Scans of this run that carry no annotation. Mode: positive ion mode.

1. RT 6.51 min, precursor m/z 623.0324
  peak_mz Rel. Int.
-------------------
  289.945       9.6
  329.957       5.4
  331.952      10.3
  333.946       5.5
  351.960      10.1
  353.953       7.2
  393.967      19.9
  413.975      17.6
  415.970      13.7
  455.986      21.7
  457.981       7.5
  475.990      24.8
  477.988      41.8
  478.984       5.3
  540.005     100.0
  541.009      15.2
  558.016      31.9
  623.031      94.0

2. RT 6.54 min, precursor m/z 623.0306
  peak_mz Rel. Int.
-------------------
  269.937       4.9
  287.949       6.6
  289.947       7.0
  290.928       5.5
  331.955      13.9
  351.962      11.6
  393.973      23.9
  413.975      16.9
  415.972      12.7
  455.989      18.2
  457.986       8.2
  475.996      24.0
  477.992      40.1
  478.992       5.4
  540.008     100.0
  541.012      13.1
  558.019      34.0
  623.034      83.1

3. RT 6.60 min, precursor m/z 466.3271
  peak_mz Rel. Int.
-------------------
  155.010       4.1
  294.313     100.0
  295.317      22.5
  312.324      25.6
  313.328       5.1
  392.290       4.4

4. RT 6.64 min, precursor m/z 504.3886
  peak_mz Rel. Int.
-------------------
  131.004       3.0
  167.033       3.7
  181.092       2.4
  187.114       2.5
  206.964       3.3
  248.151       2.9
  303.187       4.3
  313.274      15.3
  314.276       3.3
  341.268       5.4
  359.233       5.3
  386.297       2.7
  406.224       2.4
  413.286       4.2
  414.268       2.6
  475.294       2.5
  504.390     100.0

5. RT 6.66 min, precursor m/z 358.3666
  peak_mz Rel. Int.
-------------------
  106.086       6.8
  107.090       3.1
  126.921       2.1
  135.114       2.3
  147.079       2.1
  149.099       2.2
  169.106       2.8
  174.129       2.9
  178.986       2.6
  224.110       2.7
  286.095       2.7
  314.315       2.3
  314.353       2.8
  322.148       2.9
  340.349      11.1
  341.357       5.4
  358.364     100.0

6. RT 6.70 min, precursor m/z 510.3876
  peak_mz Rel. Int.
-------------------
  104.106      75.7
  124.998      15.3
  184.072     100.0
  185.077      12.7
  449.230       5.4
  510.391      26.6

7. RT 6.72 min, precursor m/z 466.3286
  peak_mz Rel. Int.
-------------------
  294.312     100.0
  295.314      24.1
  312.323      28.6
  313.326       5.6
  392.287       6.2

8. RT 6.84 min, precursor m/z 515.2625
  peak_mz Rel. Int.
-------------------
  104.106      14.5
  132.100       7.2
  142.933      10.8
  144.929       5.1
  146.078       6.5
  196.948       5.3
  228.064       5.1
  237.084       5.2
  245.003       5.3
  248.055       5.9
  254.817       5.9
  262.215       5.2
  331.248       6.1
  367.276       6.6
  396.327       5.6
  458.198       6.3
  471.288       5.4
  515.259     100.0

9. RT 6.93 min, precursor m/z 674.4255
  peak_mz Rel. Int.
-------------------
  105.075       5.9
  130.049      23.4
  134.081      12.9
  144.039       6.1
  144.068      44.2
  162.074      10.2
  184.074      10.8
  190.038       6.9
  190.071     100.0
  191.074      13.6
  203.143       9.8
  205.119       6.3
  264.121       5.9
  282.107       6.7
  283.123      10.1
  291.045       6.3
  671.348       6.0
  674.433       7.2

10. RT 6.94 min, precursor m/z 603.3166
  peak_mz Rel. Int.
-------------------
  119.086       7.3
  133.081       7.3
  164.035       7.1
  166.082       7.0
  207.142       6.7
  235.146       6.7
  248.147       7.7
  262.171       6.7
  273.121       7.7
  273.162       9.8
  327.137       7.3
  419.339       7.6
  483.355       7.8
  513.295       7.0
  523.343       7.4
  527.380       7.0
  601.298      10.2
  603.318     100.0

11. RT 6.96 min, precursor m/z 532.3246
  peak_mz Rel. Int.
-------------------
  102.092      12.3
  311.292     100.0
  312.294      18.6
  313.302       4.1
  408.339       9.0
  532.328      16.8

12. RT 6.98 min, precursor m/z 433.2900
  peak_mz Rel. Int.
-------------------
  120.105       4.8
  174.081       4.0
  179.039       5.6
  183.134       4.1
  218.027       4.9
  220.059       4.2
  260.960       4.1
  297.275       5.3
  311.293     100.0
  312.297      53.7
  313.296       4.2
  383.259      15.3
  403.196       4.5
  415.286      41.8
  430.401       9.7
  433.287      52.0

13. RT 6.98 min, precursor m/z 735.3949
  peak_mz Rel. Int.
-------------------
  131.091       2.1
  156.076       1.4
  161.105       1.6
  184.071       3.9
  189.090       1.9
  274.073       1.4
  285.277       1.9
  288.113       1.6
  341.182       2.2
  342.180       1.7
  347.197       4.3
  349.175       1.4
  357.233       1.4
  359.155       2.0
  551.422       1.4
  615.453       3.0
  633.450       1.5
  735.396     100.0

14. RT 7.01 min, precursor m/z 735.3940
  peak_mz Rel. Int.
-------------------
  103.062       5.1
  112.053       5.5
  118.991       5.0
  123.085       5.9
  133.086       8.2
  177.118       4.7
  184.075      12.8
  197.079       5.9
  210.019       5.6
  247.070       5.9
  250.028       4.6
  311.069       5.0
  323.132       6.9
  347.198       7.2
  397.240       5.0
  609.359       4.6
  679.091       4.6
  735.395     100.0

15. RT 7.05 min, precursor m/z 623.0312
  peak_mz Rel. Int.
-------------------
  289.942       7.9
  290.928       4.9
  331.953      15.4
  351.960       6.4
  353.954       5.8
  373.959       7.0
  393.970      26.3
  413.975      12.7
  415.972      15.4
  455.988      19.0
  457.981      11.5
  475.992      27.3
  477.989      45.1
  478.986       8.4
  540.006     100.0
  541.011      11.5
  558.013      33.5
  623.032      86.5

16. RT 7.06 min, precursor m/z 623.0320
  peak_mz Rel. Int.
-------------------
  274.933       5.0
  289.941       7.9
  331.952       9.9
  351.960       9.8
  353.955       5.7
  373.967       5.1
  393.971      23.8
  413.978      16.1
  415.972      14.3
  455.987      20.1
  457.983       6.7
  475.993      25.6
  477.989      41.8
  478.987       5.0
  540.005     100.0
  541.010      12.5
  558.016      36.3
  623.031      95.6

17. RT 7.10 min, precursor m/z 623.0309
  peak_mz Rel. Int.
-------------------
  269.936       4.8
  289.942       8.3
  331.952      12.7
  351.959       9.9
  353.954       5.8
  373.962       5.6
  393.968      22.3
  413.974      15.2
  415.969      14.0
  455.988      23.0
  457.984       8.6
  475.992      19.1
  477.987      43.5
  478.991       6.3
  540.005      92.9
  541.006      11.0
  558.017      34.7
  623.032     100.0

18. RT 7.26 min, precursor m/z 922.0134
  peak_mz Rel. Int.
-------------------
  133.054       4.7
  163.070       7.5
  179.066       6.3
  184.068       5.6
  184.889       5.3
  240.157       5.3
  267.120       5.2
  289.107       8.7
  367.194       8.5
  373.206      14.1
  374.203       7.6
  445.255       5.1
  561.255       5.3
  677.979       5.6
  922.010     100.0

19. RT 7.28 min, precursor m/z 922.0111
  peak_mz Rel. Int.
-------------------
  104.994       6.4
  164.915       4.9
  169.102       4.6
  184.076       9.7
  198.862       6.1
  203.021       5.1
  224.876       4.2
  230.114       4.4
  261.267       5.6
  327.100       4.5
  353.260       6.6
  393.231       4.2
  523.078       4.3
  537.378       5.5
  538.330       4.4
  700.366       4.6
  755.441       5.5
  922.007     100.0

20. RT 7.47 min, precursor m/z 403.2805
  peak_mz Rel. Int.
-------------------
  115.961       7.0
  118.960       5.1
  133.970      12.9
  151.076       6.8
  179.138       4.9
  184.890       4.8
  213.166       5.8
  229.197       5.7
  248.175       4.5
  263.199       5.2
  292.921       4.9
  313.946       4.6
  319.978       5.4
  363.243       4.9
  373.968       9.9
  385.270     100.0
  386.272      17.4
  403.279      31.6

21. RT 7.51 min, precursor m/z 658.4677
  peak_mz Rel. Int.
-------------------
  107.086      10.5
  117.071       5.5
  121.101       6.1
  131.085       8.7
  133.101       6.3
  143.087       5.3
  147.120       5.3
  182.108       6.1
  184.070       9.9
  184.121       9.7
  221.133       6.2
  244.218       5.6
  248.152       6.8
  256.841       5.1
  311.084       5.0
  326.163       5.7
  655.340       5.0
  658.466     100.0

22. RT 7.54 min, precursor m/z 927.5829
  peak_mz Rel. Int.
-------------------
  184.071       7.5
  431.236      16.1
  459.301       6.5
  519.263       8.6
  519.329     100.0
  520.224       6.7
  520.335      19.6
  867.576       5.6
  927.580      68.4

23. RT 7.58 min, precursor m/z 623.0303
  peak_mz Rel. Int.
-------------------
  269.937       5.4
  289.944       8.4
  291.939       5.6
  329.959       5.8
  331.952      15.5
  351.961      11.0
  353.956       6.4
  393.972      24.0
  413.976      15.3
  415.974      15.1
  416.958       5.6
  455.988      23.1
  475.995      19.3
  477.991      38.5
  540.007     100.0
  541.009      12.5
  558.020      38.5
  623.037      82.8

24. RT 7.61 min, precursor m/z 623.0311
  peak_mz Rel. Int.
-------------------
  287.949       4.7
  289.942       6.6
  290.926       6.7
  331.952      14.6
  351.960      10.5
  353.953       7.2
  373.964       5.3
  393.971      23.0
  413.974      17.7
  415.972      13.9
  455.985      23.7
  457.982       4.9
  475.992      19.0
  477.986      38.1
  540.006     100.0
  541.009      14.8
  558.018      32.1
  623.031      72.6

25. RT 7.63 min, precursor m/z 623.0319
  peak_mz Rel. Int.
-------------------
  289.944       8.4
  291.937       5.1
  329.954       4.8
  331.954      12.7
  333.946       5.8
  351.958       9.3
  353.950       6.1
  393.970      25.8
  413.976      16.3
  415.972      15.5
  455.987      20.1
  457.983       7.0
  475.992      24.9
  477.989      40.0
  540.005     100.0
  541.010      11.7
  558.016      30.5
  623.032      75.1

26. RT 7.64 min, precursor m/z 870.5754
  peak_mz Rel. Int.
-------------------
  104.107      45.8
  105.109       4.5
  132.106      17.2
  133.109       2.0
  137.056       2.1
  144.065       2.3
  178.108       3.1
  179.111       3.1
  184.070       7.4
  277.175       4.1
  295.177       2.0
  542.309       2.2
  542.336       2.6
  545.343       2.0
  560.328       2.1
  870.576     100.0

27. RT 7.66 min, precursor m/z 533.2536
  peak_mz Rel. Int.
-------------------
  204.057       6.0
  237.143       5.1
  241.192       6.1
  257.218       8.2
  286.951      10.6
  419.015       5.6
  443.218       5.1
  458.206       6.7
  476.240       5.3
  477.263       5.8
  500.207      12.7
  505.253      11.3
  515.245     100.0
  516.250      26.8
  517.240      10.8
  531.307       8.3
  531.402      10.8
  533.257      55.0

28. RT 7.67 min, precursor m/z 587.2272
  peak_mz Rel. Int.
-------------------
  215.025      24.2
  280.154      19.7
  295.198      16.4
  301.192      18.8
  455.216      18.3
  481.193      24.9
  481.234      20.4
  483.227      50.6
  496.193      16.4
  501.259      25.4
  511.220     100.0
  512.227      19.9
  527.212      54.6
  528.215      17.1
  543.252      49.9
  544.196      21.6
  544.239      19.5
  558.017      53.2

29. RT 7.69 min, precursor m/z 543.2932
  peak_mz Rel. Int.
-------------------
  140.067       4.2
  142.939      22.5
  184.889       4.1
  230.997       4.3
  269.960       4.2
  277.138       4.3
  302.154       6.0
  306.019       5.5
  323.141       7.8
  389.939       4.3
  419.754       5.4
  423.337       8.2
  423.392       4.3
  424.336       4.2
  459.211       3.9
  464.337       4.7
  483.113       4.6
  543.295     100.0

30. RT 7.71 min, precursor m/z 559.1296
  peak_mz Rel. Int.
-------------------
  104.966       5.6
  113.119       6.3
  149.059       5.9
  223.067       7.5
  224.061       6.6
  225.056       7.8
  226.052       6.6
  296.159       7.0
  299.055      11.4
  300.061       7.5
  301.065      10.9
  355.073       6.1
  357.058      10.0
  359.010       5.9
  359.061       7.2
  373.100       6.0
  387.202       6.0
  559.124     100.0

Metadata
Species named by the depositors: Coral
Instrument: Q Exactive
Sample: material: whole coral
Title: Coral Organelles
Repository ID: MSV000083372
